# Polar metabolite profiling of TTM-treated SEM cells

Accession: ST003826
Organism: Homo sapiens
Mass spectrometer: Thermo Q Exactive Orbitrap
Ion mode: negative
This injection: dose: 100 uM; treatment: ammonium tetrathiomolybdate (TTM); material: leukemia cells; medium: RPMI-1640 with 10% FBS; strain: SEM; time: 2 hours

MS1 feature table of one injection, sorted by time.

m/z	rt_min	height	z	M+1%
119.035	5.52	7.1e5	-	-
338.957	5.54	3.1e6	-	-
125.024	5.54	1.2e6	-	-
173.045	5.54	1.0e6	-	-
306.961	5.54	9.4e5	-	-
101.024	5.56	2.6e6	-	-
126.968	5.56	1.7e6	-	-
791.014	5.56	1.3e6	-	-
230.008	5.56	1.1e6	-	-
185.964	5.56	8.2e5	-	-
214.995	5.56	7.3e5	-	-
94.996	5.56	4.8e5	-	-
155.035	5.58	8.6e5	-	-
394.915	5.59	2.0e6	-	-
124.986	5.59	1.1e6	-	-
174.002	5.59	1.0e6	-	-
142.963	5.59	9.0e5	-	-
131.090	5.59	6.4e5	-	-
149.045	5.61	1.6e6	-	-
73.029	5.61	1.3e6	-	-
233.976	5.61	7.1e5	-	-
145.014	5.63	1.6e6	-	-
229.082	5.63	1.3e6	-	-
321.063	5.65	2.2e6	-	-
726.995	5.65	7.9e5	-	-
154.014	5.67	2.1e6	-	-
100.040	5.67	1.0e6	-	-
257.029	5.67	6.3e5	-	-
520.962	5.67	6.3e5	-	-
458.908	5.69	3.0e6	-	-
292.964	5.69	2.8e6	-	-
429.935	5.69	1.5e6	-	-
116.035	5.69	6.2e5	-	-
84.332	5.69	5.9e5	-	-
137.035	5.69	5.2e5	-	-
131.035	5.71	7.1e5	-	-
101.061	5.71	6.2e5	-	-
122.024	5.75	6.4e5	-	-
317.051	5.77	7.4e5	-	-
219.175	5.79	8.8e5	-	-
283.263	5.79	5.7e5	-	-
822.911	5.81	2.4e6	-	-
261.973	5.81	9.9e5	-	-
138.988	5.81	7.9e5	-	-
189.991	5.81	7.6e5	-	-
200.013	5.81	6.8e5	-	-
78.905	5.81	4.8e5	-	-
156.001	5.82	6.7e5	-	-
173.028	5.82	4.3e5	-	-
117.019	5.84	9.1e5	-	-
494.889	5.86	8.7e5	-	-
316.039	5.88	8.2e5	-	-
174.983	5.88	7.5e5	-	-
259.969	5.88	5.4e5	-	-
307.008	5.88	4.5e5	-	-
153.992	5.90	2.3e6	-	-
823.914	5.90	9.3e5	-	-
824.908	5.90	8.7e5	-	-
123.986	5.90	8.7e5	-	-
106.996	5.92	2.4e6	-	-
306.966	5.92	1.8e6	-	-
156.996	5.92	6.5e5	-	-
214.995	5.92	5.4e5	-	-
169.997	5.94	5.9e5	-	-
352.980	5.96	1.0e6	-	-
234.984	5.96	6.3e5	-	-
154.057	5.98	1.4e6	-	-
177.040	5.98	1.3e6	-	-
319.003	5.98	7.3e5	-	-
201.088	6.00	2.1e6	-	-
394.907	6.00	1.3e6	-	-
141.019	6.02	9.9e5	-	-
201.001	6.04	7.9e5	-	-
257.962	6.07	1.0e6	-	-
151.980	6.09	2.8e6	-	-
416.946	6.09	2.7e6	-	-
814.919	6.09	1.8e6	-	-
154.003	6.09	1.1e6	-	-
152.984	6.09	8.7e5	-	-
353.973	6.09	6.4e5	-	-
76.748	6.09	4.5e5	-	-
172.022	6.11	1.0e6	-	-
394.915	6.13	1.9e6	-	-
115.040	6.13	6.4e5	-	-
171.139	6.17	8.1e5	-	-
112.986	6.17	5.5e5	-	-
122.024	6.17	5.4e5	-	-
228.996	6.17	5.1e5	-	-
174.983	6.19	7.3e5	-	-
395.940	6.21	1.8e6	-	-
395.933	6.21	8.1e5	-	-
156.001	6.21	7.7e5	-	-
98.993	6.21	6.2e5	-	-
277.989	6.23	2.0e6	-	-
306.966	6.23	2.0e6	-	-
395.014	6.23	1.9e6	-	-
394.907	6.23	1.3e6	-	-
828.894	6.23	1.0e6	-	-
88.107	6.23	6.3e5	-	-
157.061	6.25	2.6e6	-	-
